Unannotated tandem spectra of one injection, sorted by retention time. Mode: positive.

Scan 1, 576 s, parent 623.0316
strong (>30%): 477.985 540.004 558.015 623.032
medium (5-30%): 289.931 331.944 351.951 393.963 413.971 415.966 455.982 457.979 475.989 541.007
weak (<5%): 269.923 287.935 333.939 353.947 559.019

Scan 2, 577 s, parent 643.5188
strong (>30%): 262.238 500.480 501.483 518.489 519.496
medium (5-30%): 119.056 256.249 263.240 264.250 280.250 281.252 357.229 502.493 503.495 520.501 521.505 585.448 586.454 625.507 641.473
weak (<5%): 105.038 109.072 121.073 123.090 133.075 135.090 245.211 334.307 339.179 340.191 355.179 504.504 522.526 641.420

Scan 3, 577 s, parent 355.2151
strong (>30%): 355.215
medium (5-30%): 131.056 226.112 243.123

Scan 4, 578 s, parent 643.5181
strong (>30%): 262.237 280.249 500.480 501.484 518.490 519.497
medium (5-30%): 256.251 263.242 264.252 281.254 339.180 357.230 502.491 503.493 520.504 521.506 585.446 641.423
weak (<5%): 81.036 83.051 95.055 119.059 126.004 133.073 135.090 245.211 257.251 265.258 334.300 355.178 356.178 357.188 522.517 586.449 625.505 640.481

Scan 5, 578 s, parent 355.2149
strong (>30%): 355.217
medium (5-30%): 116.078 133.074 163.048 321.108 353.162

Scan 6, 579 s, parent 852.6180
strong (>30%): 184.053 665.582 667.604 668.602
medium (5-30%): 71.050 99.086 141.142 147.096 161.107 165.029 171.096 185.049 203.034 295.006 373.199 415.318 416.318 425.294 428.317 576.244 666.588 669.606 687.483 723.586 755.586 850.711
weak (<5%): 80.015 128.116 169.975 323.263 390.329 576.192 669.427 782.640 849.592 850.568

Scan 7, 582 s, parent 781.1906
strong (>30%): 781.190
weak (<5%): 105.042 107.058 121.072 159.091 174.088 223.039 224.048 225.038 262.242 282.037 284.994 285.993 300.046 301.044 324.310 339.173 340.217 355.060 356.067 357.060 359.019 359.237 360.019 367.178 372.092 373.090 429.268 431.077 469.365 615.461 777.673 778.560 779.318 779.521 779.657

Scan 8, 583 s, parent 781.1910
strong (>30%): 781.191
weak (<5%): 73.013 105.038 168.036 184.051 223.044 224.047 225.048 284.997 299.053 300.051 301.048 302.045 340.220 355.059 356.063 357.062 358.054 358.228 359.236 360.019 361.018 361.268 362.017 371.086 373.088 374.070 429.079 431.078 432.077 448.122 469.363 610.482 778.519 778.589 779.654

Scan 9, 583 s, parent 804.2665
strong (>30%): 800.607 801.612 802.612
medium (5-30%): 104.077 132.076 184.054 196.054 340.218 355.061 355.185 359.038 415.313 467.106 541.120 801.538
weak (<5%): 178.086 185.051 186.057 191.981 284.799 295.145 299.043 341.223 342.225 358.229 359.004 392.283 451.257 493.337 524.218 543.119 544.363 747.491 784.500 785.498 802.086

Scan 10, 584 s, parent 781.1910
strong (>30%): 781.191
weak (<5%): 147.043 159.098 184.052 223.045 241.171 262.238 272.220 285.005 286.000 299.062 300.046 301.049 303.008 340.216 355.062 356.062 357.059 358.228 359.021 360.017 361.014 361.261 371.089 372.092 374.106 421.224 431.080 447.115 447.280 469.371 518.491 639.550 778.520 779.520 779.569

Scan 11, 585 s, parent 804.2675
strong (>30%): 800.608 801.609 802.615
medium (5-30%): 104.076 132.074 135.089 184.053 196.053 226.933 340.216 341.227 358.229 392.284 415.312 541.113 784.484 800.534
weak (<5%): 77.003 125.053 133.074 355.057 359.227 473.358

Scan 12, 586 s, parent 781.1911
strong (>30%): 781.187
medium (5-30%): 184.052 355.057 358.232
weak (<5%): 163.129 175.090 184.867 284.996 299.047 341.157 341.220 343.031 356.058 357.063 359.010 359.232 361.017 361.264 371.179 437.177 518.491 593.875 713.503 714.501 715.514 778.494 779.534 779.589

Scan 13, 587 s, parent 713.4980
strong (>30%): 713.500
medium (5-30%): 369.197 370.196 429.219 653.478
weak (<5%): 118.057 193.058 213.108 226.860 237.098 242.830 261.244 307.176 315.179 333.161 337.161 355.177 369.339 430.222 627.429 654.468 697.502 711.526

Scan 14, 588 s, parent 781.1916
strong (>30%): 781.190
medium (5-30%): 356.060 357.063 358.228 361.267 713.498 777.565
weak (<5%): 107.936 184.054 216.905 223.046 226.925 233.098 253.119 300.057 384.367 641.398 778.570 779.632 779.680

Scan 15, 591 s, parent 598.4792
strong (>30%): 598.479
medium (5-30%): 119.060 152.007 180.046 339.178 341.196 417.247 595.428 596.436
weak (<5%): 145.077 151.056 293.121 401.194

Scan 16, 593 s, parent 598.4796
strong (>30%): 598.480
medium (5-30%): 307.143 325.200 341.199 342.207 595.438
weak (<5%): 137.031 180.046 226.934 237.088 269.111 285.205 309.170 311.135 323.193 343.207 596.440

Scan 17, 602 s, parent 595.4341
strong (>30%): 595.434
weak (<5%): 110.074 121.071 177.071 177.109 223.112 280.112 283.154 284.799 310.213 310.293 313.168 327.329 335.175 337.165 339.179 340.182 341.201 343.165 343.219 349.155 356.378 427.134 493.364 551.405 577.419 578.429 592.445 592.680 593.305 593.423 593.671

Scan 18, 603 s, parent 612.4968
strong (>30%): 612.496
weak (<5%): 149.035 152.009 197.059 237.086 239.081 255.097 282.259 297.112 299.150 327.213 332.253 341.201 346.261 357.207 594.484 609.410 609.676 610.417 610.457 610.504 610.685

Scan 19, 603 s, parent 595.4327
strong (>30%): 595.433
medium (5-30%): 310.300 337.168 339.183 592.673 593.411
weak (<5%): 93.037 135.088 142.099 145.075 163.055 173.076 183.071 198.148 226.939 237.095 258.216 279.155 280.249 282.263 309.315 322.182 323.185 325.205 327.336 341.201 343.204 353.159 355.074 551.405 556.494 577.423 578.436 579.428 592.456 593.677

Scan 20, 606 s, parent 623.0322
strong (>30%): 477.985 540.004 623.032
medium (5-30%): 331.943 351.951 393.964 413.970 415.967 455.982 457.979 475.990 541.006 558.015
weak (<5%): 262.238 287.935 289.930 291.925 333.940 353.948

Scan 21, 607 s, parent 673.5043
strong (>30%): 357.231 613.480 614.484 673.503
medium (5-30%): 303.219 317.237 355.213 358.234 611.465 615.481
weak (<5%): 131.058 339.181 359.234 671.575

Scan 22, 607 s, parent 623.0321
strong (>30%): 477.985 540.004 623.031
medium (5-30%): 289.930 331.944 351.950 393.964 413.970 415.966 455.983 457.978 475.989 541.005 558.015
weak (<5%): 290.913 333.940 353.947 395.962 478.982

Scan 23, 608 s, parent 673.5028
strong (>30%): 357.230 613.480 614.484 673.503
medium (5-30%): 303.219 317.237 358.234 615.486
weak (<5%): 318.242 339.184 355.215 671.485

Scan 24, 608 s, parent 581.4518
strong (>30%): 325.204 326.207 581.454
medium (5-30%): 107.056 159.093 211.130 327.217 578.449 578.605 579.442
weak (<5%): 81.035 91.020 108.060 119.058 121.074 135.054 147.092 149.107 151.089 157.077 169.078 175.122 187.123 199.129 201.144 205.136 267.199 279.213 293.199 299.294 309.214 323.188 325.112 351.138 558.007 579.371

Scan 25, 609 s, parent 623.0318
strong (>30%): 477.985 540.004 623.031
medium (5-30%): 289.930 331.944 351.950 393.964 413.970 415.966 455.982 457.978 475.989 541.006 558.015
weak (<5%): 353.947 373.955 478.982 559.019

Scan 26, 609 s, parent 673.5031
strong (>30%): 357.231 613.478 614.481 673.505
medium (5-30%): 317.236 355.216 357.191 358.235 612.476 615.492 671.496
weak (<5%): 161.107 198.127 200.934 247.227 275.076 303.216 304.225 311.120 318.249 339.186 343.226 355.179 356.220 359.238 387.155 416.249 670.554 671.553

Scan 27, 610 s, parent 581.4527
strong (>30%): 325.202 579.438 581.454
medium (5-30%): 93.039 107.056 109.073 133.074 147.095 159.092 169.078 187.128 227.161 253.121 267.113 295.137 323.134 323.188 326.212 511.217 558.029 578.446 578.505 579.349 579.528 579.576
weak (<5%): 119.056 193.094 267.156 295.174

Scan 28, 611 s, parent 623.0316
strong (>30%): 477.985 540.004 623.032
medium (5-30%): 289.930 331.944 351.952 393.963 413.970 415.967 455.982 457.976 475.990 541.007 558.015
weak (<5%): 291.926 311.937 353.948 373.956 478.982

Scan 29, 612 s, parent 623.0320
strong (>30%): 477.986 540.004 623.032
medium (5-30%): 289.931 331.944 351.949 393.963 413.971 415.964 455.982 457.981 475.990 541.007 558.016
weak (<5%): 125.964 269.923 353.948 395.961 478.984 559.016

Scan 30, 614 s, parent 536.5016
strong (>30%): 262.238
medium (5-30%): 250.237 263.242 280.250 281.254
weak (<5%): 245.211 256.247 264.245 282.267 518.490

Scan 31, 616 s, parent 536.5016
strong (>30%): 262.238
medium (5-30%): 250.238 263.242 280.250
weak (<5%): 94.033 256.249 281.254 518.488

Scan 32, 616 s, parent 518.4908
strong (>30%): 262.238
medium (5-30%): 250.236 263.242 280.251
weak (<5%): 94.032 256.250 281.256 515.359

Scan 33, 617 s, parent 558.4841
strong (>30%): 558.484
weak (<5%): 133.075 158.940 169.079 175.013 179.046 199.127 252.215 254.188 276.216 283.193 299.183 300.985 519.492 538.518 555.286 556.436

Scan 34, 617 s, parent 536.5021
strong (>30%): 262.238
medium (5-30%): 250.238 263.241 280.251 281.254 282.265
weak (<5%): 94.033 251.243 256.248 264.244 518.491

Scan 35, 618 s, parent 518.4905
strong (>30%): 262.238
medium (5-30%): 109.071 123.020 250.236 263.242 264.253 280.246 353.173 515.353
weak (<5%): 106.856 179.082 219.191

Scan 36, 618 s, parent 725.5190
strong (>30%): 725.521
medium (5-30%): 469.272 497.303 558.483
weak (<5%): 185.019 317.158 375.207 420.248 438.183 470.270 498.305 559.491 560.479 685.433 687.431 722.201 722.487 723.477 723.531 723.568

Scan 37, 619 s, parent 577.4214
strong (>30%): 577.420
medium (5-30%): 321.168 575.412 575.457
weak (<5%): 196.074 265.090 323.186 325.207 339.189 341.173 355.182 574.461

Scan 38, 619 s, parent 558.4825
strong (>30%): 558.480
medium (5-30%): 224.048 225.051 301.208 302.274 357.058 555.432
weak (<5%): 154.072 158.939 243.115 282.038 282.186

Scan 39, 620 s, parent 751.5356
strong (>30%): 751.536
medium (5-30%): 497.305
weak (<5%): 145.026 163.051 203.039 243.070 286.233 311.249 313.257 321.299 383.163 383.189 421.218 469.276 470.282 475.329 495.286 496.289 498.306 551.499 667.484 709.510 748.544 749.296 749.548 749.589

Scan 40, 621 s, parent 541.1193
strong (>30%): 541.118
medium (5-30%): 301.048
weak (<5%): 91.027 133.075 137.028 149.022 150.022 151.019 167.032 168.036 169.029 208.008 221.067 223.061 225.029 239.077 264.257 281.038 282.041 282.267 283.036 283.264 299.052 299.296 300.056 300.296 302.052 346.955 361.017 417.023 418.024 499.277 505.096 538.433 539.235 539.286

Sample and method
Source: Sarcophyton trocheliophorum
Mass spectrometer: maXis
Preparation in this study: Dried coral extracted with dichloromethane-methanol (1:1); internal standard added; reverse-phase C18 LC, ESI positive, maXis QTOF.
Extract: dichloromethane-methanol (1:1)
Method: C18 reverse phase, ESI positive, maXis
Material: soft coral tissue, dried
Latitude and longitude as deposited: 7.26 N, 134.52 E
Project: Sarcophyton coral samples from Palau
